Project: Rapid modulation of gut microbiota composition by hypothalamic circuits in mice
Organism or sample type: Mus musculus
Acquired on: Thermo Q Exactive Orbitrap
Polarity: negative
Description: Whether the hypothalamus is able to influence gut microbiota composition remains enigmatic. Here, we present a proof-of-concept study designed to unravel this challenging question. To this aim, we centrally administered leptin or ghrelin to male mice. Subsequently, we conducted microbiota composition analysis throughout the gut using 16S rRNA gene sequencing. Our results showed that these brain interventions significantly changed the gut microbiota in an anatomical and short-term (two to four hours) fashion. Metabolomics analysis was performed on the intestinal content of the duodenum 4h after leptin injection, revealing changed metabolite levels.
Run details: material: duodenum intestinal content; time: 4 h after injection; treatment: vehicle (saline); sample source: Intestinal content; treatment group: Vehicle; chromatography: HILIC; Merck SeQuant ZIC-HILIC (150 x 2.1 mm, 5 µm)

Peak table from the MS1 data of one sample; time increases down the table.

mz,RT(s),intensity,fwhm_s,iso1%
386.1647,155,2.0e5,16,-
159.0311,155,2.0e5,20,-
311.1686,155,2.0e5,16,-
221.0308,155,2.0e5,26,-
413.2184,155,2.0e5,16,-
154.0885,155,1.9e5,13,-
115.0414,155,1.9e5,16,-
84.9436,155,1.9e5,16,-
552.2985,155,1.7e5,26,-
391.2705,155,1.6e5,16,-
139.0050,155,1.5e5,30,-
100.9346,155,1.5e5,29,-
88.9886,155,1.4e5,20,-
105.0205,155,1.4e5,20,-
72.9933,155,1.4e5,20,-
63.9926,155,1.1e5,20,-
80.9649,155,1.1e5,16,-
464.1999,155,1.1e5,23,-
174.0240,155,1.0e5,20,-
189.0778,155,1.0e5,13,-
102.0207,155,9.9e4,30,-
432.2075,155,8.4e4,23,-
153.0318,155,8.2e4,39,-
116.9300,155,7.7e4,29,-
138.9719,155,6.3e4,33,-
290.1068,158,8.9e5,13,-
133.0155,158,8.5e5,16,-
513.2523,158,6.9e5,13,-
529.2837,158,5.8e5,10,-
395.0814,158,5.8e5,13,-
137.0468,158,5.5e5,10,-
130.9312,158,5.4e5,16,-
223.0499,158,5.2e5,10,-
510.2901,158,5.2e5,20,-
369.2145,158,5.0e5,13,-
700.5027,158,4.7e5,23,-
531.2993,158,4.0e5,13,-
245.9842,158,3.9e5,13,-
84.0096,158,3.5e5,16,-
726.5190,158,3.4e5,10,-
390.1593,158,3.3e5,16,-
362.1644,158,3.3e5,33,23
320.1175,158,3.2e5,13,-
163.0412,158,3.1e5,13,-
89.0281,158,3.0e5,23,-
124.0716,158,2.9e5,13,-
103.0048,158,2.9e5,16,-
409.0603,158,2.8e5,16,-
172.0085,158,2.8e5,13,-
117.0571,158,2.8e5,59,-
803.5253,158,2.7e5,10,68
79.9567,158,2.6e5,26,-
408.1339,158,2.4e5,16,-
82.9466,158,2.3e5,16,-
647.3447,158,2.3e5,13,-
265.1479,158,2.1e5,13,-
235.0649,158,2.1e5,16,-
96.0099,158,1.9e5,92,-
251.0596,158,1.9e5,16,-
410.1682,158,1.8e5,20,-
318.1021,158,1.8e5,16,-
528.2636,158,1.5e5,10,-
354.1386,158,1.5e5,20,-
325.1845,158,1.5e5,23,-
332.1176,158,1.5e5,20,-
346.1334,158,1.5e5,33,-
399.1666,158,1.4e5,10,-
110.9771,158,1.4e5,23,-
178.0278,158,1.4e5,10,-
437.1816,158,1.3e5,16,-
316.1517,158,1.3e5,26,-
166.0156,158,1.3e5,75,-
408.2074,158,1.3e5,10,-
177.0237,158,1.0e5,39,-
292.1225,158,1.0e5,16,-
205.0723,158,9.5e4,29,-
156.0063,158,8.9e4,49,-
126.0210,158,8.8e4,82,-
69.0095,158,8.2e4,13,-
267.0277,158,8.1e4,20,-
89.0029,158,7.8e4,29,-
158.0105,158,7.1e4,23,-
261.0190,158,7.0e4,26,-
171.0787,158,6.3e4,75,-
246.9918,162,6.5e5,16,-
244.0464,162,6.2e5,16,-
137.0369,162,1.3e5,26,-
431.1928,162,1.0e5,20,-
419.2289,165,2.9e5,16,-
308.0987,165,1.2e5,13,-
312.0312,165,7.6e4,20,-
188.0573,165,7.5e4,13,-
134.0505,168,7.0e5,20,-
257.0780,168,7.0e5,13,-
164.0132,168,6.8e5,20,-
414.1994,168,4.2e5,16,-
191.0319,168,3.1e5,16,-
244.0287,168,2.5e5,16,-
138.0572,168,2.4e5,16,-
179.0030,168,2.3e5,26,-
